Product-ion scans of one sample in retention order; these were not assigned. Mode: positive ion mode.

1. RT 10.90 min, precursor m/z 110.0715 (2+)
56.050 / 219 | 78.029 / 118 | 78.040 / 133 | 78.045 / 94
83.061 / 800 | 93.045 / 505 | 110.072 / 999 | 121.917 / 111
121.938 / 203 | 121.947 / 98

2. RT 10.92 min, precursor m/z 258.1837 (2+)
60.082 / 72 | 71.074 / 53 | 78.039 / 25 | 86.097 / 134
98.985 / 96 | 104.107 / 999 | 121.913 / 26 | 121.935 / 36
125.000 / 164 | 184.073 / 68

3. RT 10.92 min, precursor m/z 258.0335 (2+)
60.082 / 68 | 71.074 / 47 | 86.097 / 145 | 98.985 / 88
104.107 / 999 | 125.000 / 156 | 184.073 / 78

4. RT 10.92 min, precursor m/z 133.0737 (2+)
78.024 / 38 | 78.036 / 31 | 88.059 / 46 | 90.056 / 586
91.059 / 999 | 115.070 / 34 | 121.916 / 32 | 121.928 / 25
121.939 / 26 | 121.955 / 45

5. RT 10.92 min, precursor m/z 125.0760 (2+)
60.057 / 716 | 78.025 / 168 | 78.042 / 170 | 78.050 / 330
78.068 / 981 | 98.985 / 999 | 107.066 / 235 | 121.912 / 300
121.935 / 384 | 121.961 / 263

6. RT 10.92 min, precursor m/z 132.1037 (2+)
78.022 / 24 | 78.035 / 29 | 78.045 / 29 | 78.051 / 25
87.056 / 56 | 90.056 / 999 | 114.067 / 27 | 121.913 / 34
121.937 / 31 | 121.955 / 38

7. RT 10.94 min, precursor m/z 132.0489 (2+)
78.027 / 27 | 78.038 / 21 | 78.051 / 26 | 87.056 / 48
90.056 / 999 | 114.066 / 29 | 121.912 / 28 | 121.931 / 33
121.957 / 33

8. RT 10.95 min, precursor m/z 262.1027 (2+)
78.028 / 587 | 78.038 / 543 | 78.052 / 359 | 86.097 / 441
104.107 / 999 | 121.918 / 461 | 121.939 / 539 | 121.955 / 491
185.102 / 373 | 284.107 / 881

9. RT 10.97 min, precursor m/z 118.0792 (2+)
60.057 / 199 | 78.041 / 51 | 78.050 / 58 | 87.053 / 52
89.069 / 764 | 100.056 / 494 | 118.079 / 999 | 121.909 / 45
121.934 / 81 | 121.952 / 46

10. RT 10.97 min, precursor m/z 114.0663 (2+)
78.042 / 113 | 78.048 / 146 | 78.061 / 91 | 86.072 / 147
108.519 / 77 | 114.067 / 999 | 121.907 / 139 | 121.928 / 120
121.945 / 147 | 121.955 / 174

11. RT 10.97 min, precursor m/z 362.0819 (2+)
71.074 / 156 | 86.097 / 507 | 104.107 / 96 | 121.940 / 96
184.073 / 182 | 202.958 / 90 | 284.106 / 109 | 285.000 / 222
344.073 / 522 | 362.084 / 999

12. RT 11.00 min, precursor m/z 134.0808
78.028 / 248 | 78.043 / 288 | 78.054 / 171 | 91.059 / 170
92.060 / 999 | 121.936 / 405 | 121.949 / 207 | 121.958 / 226
121.971 / 143 | 134.081 / 567

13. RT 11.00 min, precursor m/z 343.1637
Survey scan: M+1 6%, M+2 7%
78.029 / 80 | 78.038 / 118 | 78.052 / 86 | 90.056 / 72
121.913 / 103 | 121.935 / 153 | 121.960 / 120 | 132.077 / 353
212.095 / 999 | 343.163 / 109

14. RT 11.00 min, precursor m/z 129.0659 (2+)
56.050 / 56 | 78.031 / 47 | 78.041 / 42 | 78.054 / 47
83.061 / 999 | 121.916 / 68 | 121.934 / 73 | 121.949 / 45
121.959 / 66 | 129.066 / 200

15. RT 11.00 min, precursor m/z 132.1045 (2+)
78.027 / 28 | 78.043 / 27 | 78.045 / 26 | 78.050 / 27
87.056 / 46 | 90.056 / 999 | 114.067 / 32 | 121.920 / 28
121.940 / 61 | 121.965 / 26

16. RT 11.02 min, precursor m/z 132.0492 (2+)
78.027 / 26 | 78.048 / 34 | 87.056 / 45 | 90.056 / 999
114.066 / 31 | 121.911 / 38 | 121.933 / 32 | 121.953 / 31

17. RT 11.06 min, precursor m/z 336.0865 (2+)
78.028 / 119 | 86.097 / 243 | 104.107 / 660 | 121.938 / 164
121.959 / 137 | 176.962 / 566 | 182.085 / 95 | 184.967 / 165
202.977 / 666 | 336.087 / 999

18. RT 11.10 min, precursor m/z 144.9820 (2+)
62.930 / 497 | 78.025 / 239 | 78.038 / 327 | 78.048 / 296
121.916 / 289 | 121.930 / 244 | 121.941 / 164 | 121.949 / 225
121.967 / 999 | 121.981 / 132

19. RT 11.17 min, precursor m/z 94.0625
78.011 / 294 | 78.016 / 313 | 78.023 / 336 | 78.027 / 733
78.033 / 261 | 78.039 / 999 | 78.048 / 456 | 78.053 / 623
78.061 / 290 | 94.063 / 210

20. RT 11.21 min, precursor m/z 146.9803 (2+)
64.928 / 462 | 78.029 / 428 | 78.039 / 438 | 78.053 / 357
121.920 / 312 | 121.939 / 572 | 121.946 / 195 | 121.954 / 270
121.964 / 181 | 123.965 / 999

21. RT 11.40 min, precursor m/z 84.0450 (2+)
56.050 / 518 | 78.020 / 37 | 78.027 / 82 | 78.033 / 46
78.040 / 137 | 78.047 / 49 | 78.051 / 117 | 78.057 / 50
78.061 / 54 | 84.045 / 999

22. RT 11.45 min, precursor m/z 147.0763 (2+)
56.050 / 69 | 78.041 / 93 | 78.050 / 80 | 84.045 / 999
101.071 / 56 | 121.914 / 81 | 121.939 / 133 | 121.961 / 97
123.965 / 67 | 130.050 / 495

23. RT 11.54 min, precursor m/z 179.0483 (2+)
58.996 / 318 | 76.022 / 999 | 78.030 / 143 | 78.042 / 128
78.052 / 164 | 116.017 / 301 | 121.943 / 131 | 121.960 / 157
144.011 / 168 | 162.021 / 187

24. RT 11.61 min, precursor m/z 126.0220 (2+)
78.046 / 70 | 78.052 / 74 | 78.061 / 68 | 108.012 / 572
121.918 / 86 | 121.924 / 67 | 121.930 / 86 | 121.948 / 73
121.961 / 108 | 126.022 / 999

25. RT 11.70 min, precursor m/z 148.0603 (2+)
78.028 / 126 | 78.039 / 95 | 78.048 / 125 | 84.045 / 999
102.056 / 189 | 121.908 / 96 | 121.932 / 155 | 121.949 / 82
121.961 / 97 | 130.050 / 129

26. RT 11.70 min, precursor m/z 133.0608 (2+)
74.024 / 999 | 78.029 / 385 | 78.044 / 381 | 78.049 / 599
87.056 / 501 | 121.908 / 380 | 121.919 / 288 | 121.930 / 455
121.947 / 443 | 121.956 / 648

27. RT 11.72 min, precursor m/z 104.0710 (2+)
62.930 / 271 | 69.034 / 368 | 78.027 / 200 | 78.040 / 170
78.051 / 183 | 86.061 / 244 | 87.045 / 999 | 121.912 / 239
121.940 / 176 | 121.962 / 142

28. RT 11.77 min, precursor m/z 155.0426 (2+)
78.015 / 391 | 78.025 / 815 | 78.036 / 607 | 78.050 / 999
121.906 / 475 | 121.918 / 689 | 121.928 / 374 | 121.939 / 774
121.955 / 755 | 155.043 / 434

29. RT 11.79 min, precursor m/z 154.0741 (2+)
60.057 / 104 | 78.028 / 39 | 89.056 / 999 | 107.066 / 288
121.919 / 30 | 121.937 / 49 | 121.946 / 32 | 121.960 / 29
136.064 / 255 | 154.074 / 73

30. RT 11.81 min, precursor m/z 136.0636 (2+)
60.057 / 70 | 78.028 / 75 | 78.039 / 74 | 78.048 / 62
89.056 / 999 | 121.912 / 84 | 121.934 / 130 | 121.952 / 59
121.962 / 40 | 136.063 / 160

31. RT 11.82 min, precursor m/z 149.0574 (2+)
78.038 / 177 | 78.044 / 213 | 78.053 / 386 | 84.045 / 263
85.042 / 927 | 85.049 / 999 | 103.059 / 225 | 121.918 / 360
121.941 / 390 | 121.959 / 348

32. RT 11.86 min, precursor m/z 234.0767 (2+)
78.031 / 111 | 78.041 / 134 | 112.074 / 192 | 121.911 / 95
121.922 / 87 | 121.942 / 144 | 121.956 / 118 | 121.981 / 80
144.993 / 999 | 234.077 / 947

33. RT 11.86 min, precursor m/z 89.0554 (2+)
60.057 / 613 | 78.013 / 42 | 78.018 / 62 | 78.028 / 183
78.037 / 115 | 78.050 / 192 | 78.057 / 42 | 78.062 / 98
89.055 / 999 | 108.781 / 63

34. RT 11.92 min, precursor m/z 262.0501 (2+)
60.082 / 58 | 71.074 / 95 | 78.051 / 62 | 86.097 / 340
121.917 / 63 | 176.962 / 513 | 184.967 / 121 | 202.977 / 543
244.040 / 147 | 262.051 / 999

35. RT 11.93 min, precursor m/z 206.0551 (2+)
78.027 / 150 | 78.040 / 188 | 78.051 / 178 | 86.097 / 188
121.919 / 111 | 121.934 / 199 | 121.945 / 84 | 121.955 / 107
146.982 / 999 | 206.055 / 378

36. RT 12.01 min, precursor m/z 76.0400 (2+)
54.188 / 230 | 58.996 / 227 | 76.040 / 524 | 78.017 / 290
78.027 / 698 | 78.032 / 396 | 78.037 / 546 | 78.043 / 610
78.050 / 999 | 78.063 / 396

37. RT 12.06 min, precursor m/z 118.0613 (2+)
55.030 / 171 | 72.056 / 999 | 73.040 / 298 | 76.040 / 844
89.069 / 188 | 100.057 / 126 | 101.035 / 603 | 118.061 / 722
121.915 / 119 | 121.950 / 98

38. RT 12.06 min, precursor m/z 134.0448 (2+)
74.024 / 999 | 78.025 / 260 | 78.031 / 214 | 78.042 / 232
78.051 / 522 | 88.040 / 472 | 121.911 / 372 | 121.932 / 400
121.943 / 258 | 121.959 / 503

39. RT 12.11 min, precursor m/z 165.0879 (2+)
78.026 / 81 | 78.039 / 71 | 78.049 / 94 | 89.069 / 123
100.056 / 119 | 118.080 / 999 | 121.911 / 87 | 121.936 / 139
121.956 / 103 | 165.088 / 282

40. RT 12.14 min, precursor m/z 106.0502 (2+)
60.045 / 999 | 64.928 / 57 | 78.027 / 58 | 78.040 / 70
78.049 / 79 | 88.040 / 133 | 121.919 / 68 | 121.932 / 49
121.952 / 39 | 121.962 / 63

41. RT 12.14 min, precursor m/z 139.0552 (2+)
77.028 / 999 | 78.018 / 331 | 78.030 / 637 | 78.042 / 613
78.051 / 598 | 92.047 / 706 | 108.600 / 260 | 121.916 / 742
121.940 / 966 | 121.959 / 623

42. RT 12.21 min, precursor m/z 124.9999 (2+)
78.028 / 301 | 78.037 / 261 | 78.049 / 363 | 78.060 / 228
98.985 / 999 | 121.911 / 346 | 121.928 / 244 | 121.939 / 199
121.951 / 239 | 125.000 / 675

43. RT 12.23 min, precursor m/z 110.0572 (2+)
63.049 / 999 | 78.028 / 142 | 78.040 / 68 | 78.050 / 158
83.061 / 111 | 92.047 / 154 | 121.910 / 137 | 121.935 / 189
121.951 / 83 | 121.963 / 109

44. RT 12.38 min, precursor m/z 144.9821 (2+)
62.930 / 509 | 78.026 / 145 | 78.031 / 69 | 78.039 / 149
78.050 / 160 | 121.905 / 80 | 121.917 / 148 | 121.931 / 168
121.966 / 999 | 144.982 / 70

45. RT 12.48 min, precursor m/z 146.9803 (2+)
64.928 / 480 | 78.017 / 128 | 78.030 / 249 | 78.037 / 203
78.053 / 225 | 121.913 / 350 | 121.923 / 132 | 121.937 / 471
121.958 / 332 | 123.965 / 999

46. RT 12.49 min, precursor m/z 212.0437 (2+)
58.066 / 939 | 72.082 / 898 | 78.039 / 176 | 88.076 / 275
90.056 / 198 | 90.092 / 999 | 121.937 / 273 | 121.956 / 173
123.011 / 974 | 168.069 / 384

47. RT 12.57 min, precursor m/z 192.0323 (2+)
58.996 / 217 | 78.026 / 216 | 78.040 / 231 | 78.052 / 298
88.040 / 232 | 100.022 / 235 | 121.911 / 178 | 121.938 / 369
121.960 / 287 | 146.027 / 999

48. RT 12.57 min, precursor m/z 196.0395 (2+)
61.003 / 313 | 78.030 / 241 | 78.035 / 186 | 78.049 / 212
78.055 / 185 | 89.037 / 233 | 103.026 / 265 | 121.939 / 372
121.961 / 302 | 150.034 / 999

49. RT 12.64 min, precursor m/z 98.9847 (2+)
78.018 / 17 | 78.023 / 12 | 78.028 / 43 | 78.038 / 36
78.046 / 15 | 78.052 / 47 | 78.064 / 15 | 98.985 / 999
109.067 / 12 | 116.995 / 45

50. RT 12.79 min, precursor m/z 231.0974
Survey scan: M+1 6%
70.066 / 999 | 78.026 / 61 | 78.032 / 62 | 78.039 / 61
78.054 / 91 | 78.063 / 52 | 121.914 / 103 | 121.939 / 153
121.956 / 80 | 231.098 / 238

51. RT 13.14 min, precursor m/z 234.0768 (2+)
78.030 / 227 | 78.039 / 156 | 78.050 / 290 | 112.074 / 163
121.912 / 219 | 121.940 / 298 | 121.963 / 226 | 144.993 / 999
213.478 / 148 | 234.077 / 790

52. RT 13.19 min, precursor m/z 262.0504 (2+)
78.030 / 121 | 78.040 / 130 | 78.051 / 149 | 86.097 / 356
121.915 / 136 | 176.961 / 478 | 184.967 / 134 | 202.977 / 587
244.039 / 127 | 262.051 / 999

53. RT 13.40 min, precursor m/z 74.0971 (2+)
74.097 / 999 | 78.023 / 35 | 78.027 / 73 | 78.032 / 113
78.038 / 95 | 78.044 / 82 | 78.048 / 51 | 78.052 / 159
78.061 / 69 | 93.765 / 35

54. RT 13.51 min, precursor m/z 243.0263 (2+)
69.034 / 270 | 78.031 / 250 | 78.047 / 206 | 85.029 / 229
98.985 / 999 | 109.029 / 482 | 121.915 / 286 | 121.937 / 471
121.958 / 317 | 127.040 / 388

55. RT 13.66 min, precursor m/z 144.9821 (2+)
62.930 / 457 | 78.031 / 84 | 78.044 / 162 | 78.050 / 54
78.054 / 90 | 121.920 / 117 | 121.946 / 178 | 121.966 / 999
127.044 / 33 | 144.982 / 66

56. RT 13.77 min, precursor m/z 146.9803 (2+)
64.928 / 553 | 78.027 / 257 | 78.036 / 137 | 78.043 / 234
78.053 / 161 | 121.914 / 280 | 121.931 / 236 | 121.945 / 284
121.954 / 240 | 123.965 / 999

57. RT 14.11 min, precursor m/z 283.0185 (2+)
78.027 / 118 | 78.038 / 103 | 78.051 / 155 | 120.966 / 83
121.920 / 83 | 121.941 / 129 | 121.956 / 125 | 246.997 / 126
265.009 / 145 | 283.019 / 999

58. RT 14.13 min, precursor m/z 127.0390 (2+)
78.017 / 441 | 78.027 / 709 | 78.051 / 999 | 78.064 / 452
81.034 / 503 | 109.029 / 438 | 121.914 / 851 | 121.934 / 852
121.961 / 943 | 127.039 / 714

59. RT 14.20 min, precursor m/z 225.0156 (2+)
78.025 / 124 | 78.030 / 164 | 78.038 / 180 | 78.048 / 171
109.029 / 179 | 121.911 / 145 | 121.927 / 183 | 121.937 / 364
121.958 / 241 | 127.039 / 999

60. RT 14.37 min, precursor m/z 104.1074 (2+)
58.066 / 51 | 60.082 / 308 | 78.032 / 68 | 78.041 / 39
78.047 / 44 | 78.053 / 60 | 104.108 / 999 | 121.921 / 71
121.939 / 71 | 121.962 / 69

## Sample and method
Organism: Mus musculus
Instrument: Thermo Q Exactive HF hybrid Orbitrap
Study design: Mouse pancreatic cancer cells were treated with the glutamine antagonist DON, its pro-drug DRP-104, or vehicle to study effects on cellular metabolism. The design compares treated and vehicle cells by untargeted HILIC LC-MS metabolomics.
This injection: treatment: vehicle (control); material: cultured cells; vehicle: Vehicle; chromatography: HILIC; SeQuant ZIC- pHILIC (150 x 2.1mm, 5um)
Data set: Targeting Pancreatic Cancer Metabolic Dependencies through Glutamine Antagonism.
